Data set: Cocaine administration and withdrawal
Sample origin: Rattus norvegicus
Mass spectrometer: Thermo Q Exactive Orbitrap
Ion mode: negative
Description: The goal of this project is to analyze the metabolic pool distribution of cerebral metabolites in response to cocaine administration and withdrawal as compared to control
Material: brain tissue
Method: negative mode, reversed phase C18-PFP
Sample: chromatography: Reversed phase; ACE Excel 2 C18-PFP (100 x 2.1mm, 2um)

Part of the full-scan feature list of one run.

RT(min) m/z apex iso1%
0.65 644.9 2.2e4 -
0.65 707.7 2.1e4 -
0.65 830.3 2.1e4 -
0.65 870.9 2.1e4 -
0.65 643.9 2.1e4 -
0.65 761.9 2.1e4 -
0.65 529.0 2.0e4 -
0.65 597.5 2.0e4 -
0.65 645.9 2.0e4 -
0.65 729.7 2.0e4 -
0.65 621.7 1.9e4 -
0.65 473.8 1.9e4 -
0.65 453.9 1.9e4 -
0.65 491.0 1.9e4 -
0.65 994.3 1.9e4 -
0.65 816.8 1.9e4 -
0.65 648.9 1.9e4 -
0.65 588.9 1.9e4 -
0.65 933.1 1.8e4 -
0.65 810.9 1.8e4 -
0.65 808.2 1.8e4 -
0.65 901.3 1.8e4 -
0.65 899.9 1.8e4 -
0.65 755.0 1.7e4 -
0.65 508.1 1.6e4 -
0.65 737.4 1.6e4 -
0.65 556.0 1.5e4 -
0.65 806.9 1.4e4 -
0.65 557.0 1.3e4 -
0.66 930.9 3.5e4 -
0.66 795.9 3.5e4 -
0.66 252.0 3.4e4 -
0.66 894.8 3.3e4 -
0.66 400.1 3.2e4 -
0.66 285.0 3.2e4 -
0.66 349.1 3.2e4 -
0.66 858.0 3.1e4 -
0.66 402.0 3.1e4 -
0.66 489.7 3.0e4 -
0.66 313.1 3.0e4 -
